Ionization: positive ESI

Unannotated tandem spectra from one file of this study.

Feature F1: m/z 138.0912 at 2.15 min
138.0912 <1.00>

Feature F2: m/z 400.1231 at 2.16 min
400.1232 <1.00>

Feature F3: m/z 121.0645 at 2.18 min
121.0645 <1.00>

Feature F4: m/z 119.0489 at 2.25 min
119.0488 <1.00>

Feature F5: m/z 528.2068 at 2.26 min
528.2068 <1.00>

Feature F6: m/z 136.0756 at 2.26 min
136.0756 <1.00>

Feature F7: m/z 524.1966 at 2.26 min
524.1968 <1.00>

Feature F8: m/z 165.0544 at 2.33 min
165.0545 <1.00>

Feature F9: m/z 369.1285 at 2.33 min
70.0646 <1.00>
136.0755 <0.71>
91.0537 <0.64>
182.0811 <0.62>
165.0542 <0.51>

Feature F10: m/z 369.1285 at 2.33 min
70.0645 <1.00>
91.0537 <0.87>
136.0755 <0.77>
165.0544 <0.56>
182.0810 <0.56>

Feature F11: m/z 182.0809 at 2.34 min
182.0809 <1.00>

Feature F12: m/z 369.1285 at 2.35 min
70.0646 <1.00>
71.0679 <0.23>
136.0757 <0.22>
165.0546 <0.17>

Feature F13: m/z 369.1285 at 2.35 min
70.0645 <1.00>
71.0680 <0.37>

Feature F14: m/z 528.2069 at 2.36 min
528.2071 <1.00>

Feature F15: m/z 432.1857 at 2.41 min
432.1852 <1.00>

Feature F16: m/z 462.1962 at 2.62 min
462.1964 <1.00>

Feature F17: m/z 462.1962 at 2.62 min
86.0958 <1.00>
132.1017 <0.68>
69.0694 <0.11>

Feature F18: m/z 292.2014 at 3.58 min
292.2013 <1.00>

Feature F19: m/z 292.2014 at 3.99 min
292.2014 <1.00>

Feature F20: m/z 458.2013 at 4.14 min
458.2013 <1.00>

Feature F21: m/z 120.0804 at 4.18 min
120.0804 <1.00>

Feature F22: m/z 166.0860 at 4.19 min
166.0860 <1.00>

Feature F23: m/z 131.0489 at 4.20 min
131.0489 <1.00>

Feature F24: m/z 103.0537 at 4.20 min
103.0537 <1.00>

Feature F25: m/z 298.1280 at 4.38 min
298.1281 <1.00>

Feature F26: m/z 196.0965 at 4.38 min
196.0964 <1.00>

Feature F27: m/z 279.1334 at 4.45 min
279.1334 <1.00>

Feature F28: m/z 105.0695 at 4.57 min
105.0695 <1.00>
104.0702 <0.01>

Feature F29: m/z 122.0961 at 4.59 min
122.0961 <1.00>

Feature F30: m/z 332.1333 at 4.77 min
332.1333 <1.00>

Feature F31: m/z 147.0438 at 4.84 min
147.0438 <1.00>

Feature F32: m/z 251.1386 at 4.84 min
251.1386 <1.00>

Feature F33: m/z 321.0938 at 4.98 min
56.9645 <1.00>

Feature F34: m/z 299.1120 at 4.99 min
299.1121 <1.00>

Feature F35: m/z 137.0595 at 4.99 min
137.0595 <1.00>

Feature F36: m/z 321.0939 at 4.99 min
321.0940 <1.00>

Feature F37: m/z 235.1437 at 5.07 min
235.1438 <1.00>

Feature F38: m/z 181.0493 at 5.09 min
181.0494 <1.00>
177.0542 <0.31>

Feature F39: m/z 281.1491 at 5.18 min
281.1491 <1.00>

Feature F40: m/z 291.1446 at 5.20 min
291.1446 <1.00>

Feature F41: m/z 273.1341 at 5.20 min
273.1341 <1.00>

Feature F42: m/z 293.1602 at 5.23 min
293.1602 <1.00>

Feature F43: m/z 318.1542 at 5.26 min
318.1542 <1.00>

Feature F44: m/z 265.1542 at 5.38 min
265.1542 <1.00>

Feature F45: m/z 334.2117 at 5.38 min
334.2116 <1.00>

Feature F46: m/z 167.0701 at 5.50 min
167.0701 <1.00>

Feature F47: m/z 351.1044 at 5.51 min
351.1044 <1.00>
248.1389 <0.01>
218.8681 <0.01>
322.9149 <0.01>
70.0646 <0.01>
266.1496 <0.01>

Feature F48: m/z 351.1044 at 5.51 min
351.1045 <1.00>
248.1394 <0.07>
218.8679 <0.07>
189.0518 <0.06>
211.0243 <0.06>
70.0645 <0.05>
308.8999 <0.05>
201.0069 <0.04>

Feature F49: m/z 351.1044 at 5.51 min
351.1046 <1.00>
218.8680 <0.06>
308.8994 <0.05>
189.0521 <0.05>
211.0241 <0.04>
70.0646 <0.04>

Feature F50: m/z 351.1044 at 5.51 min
351.1045 <1.00>
248.1390 <0.14>
218.8681 <0.10>
211.0298 <0.09>
70.0646 <0.07>
201.0066 <0.06>
189.0519 <0.06>
308.8997 <0.06>
129.1019 <0.05>

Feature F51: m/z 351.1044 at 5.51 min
351.1045 <1.00>
248.1390 <0.26>
70.0646 <0.16>
218.8681 <0.15>
201.0067 <0.14>
211.0211 <0.13>
129.1020 <0.11>
308.8998 <0.09>
177.0547 <0.09>
189.0517 <0.08>

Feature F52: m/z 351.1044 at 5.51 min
218.8681 <1.00>
70.0646 <0.71>
201.0069 <0.41>
211.0201 <0.40>
51.9398 <0.37>

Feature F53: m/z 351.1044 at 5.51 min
51.9398 <1.00>
56.9645 <0.70>
211.0264 <0.54>
70.0646 <0.49>
67.9344 <0.32>
91.0537 <0.28>

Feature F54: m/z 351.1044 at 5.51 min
218.8681 <1.00>
211.0267 <0.82>
70.0645 <0.48>
51.9398 <0.43>

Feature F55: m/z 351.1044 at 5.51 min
51.9398 <1.00>
211.0319 <0.62>
56.9645 <0.36>
70.0646 <0.32>

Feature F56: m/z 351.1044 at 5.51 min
51.9398 <1.00>
56.9645 <0.63>
211.0322 <0.54>
70.0646 <0.47>
67.9344 <0.42>
55.9342 <0.30>

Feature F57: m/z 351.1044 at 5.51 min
211.0255 <1.00>
70.0646 <0.92>
56.9645 <0.85>
51.9398 <0.78>
218.8679 <0.57>
67.9343 <0.54>

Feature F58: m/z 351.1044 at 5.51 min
51.9398 <1.00>
56.9645 <0.37>
70.0645 <0.33>
67.9343 <0.32>
211.0248 <0.30>
91.0537 <0.27>

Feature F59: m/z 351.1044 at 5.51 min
51.9398 <1.00>
211.0308 <0.86>
218.8680 <0.73>
56.9645 <0.52>
70.0646 <0.50>
219.8757 <0.45>
67.9343 <0.43>

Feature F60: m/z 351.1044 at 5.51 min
51.9398 <1.00>
211.0322 <0.59>
56.9644 <0.38>
67.9344 <0.33>
70.0645 <0.25>
180.8879 <0.24>
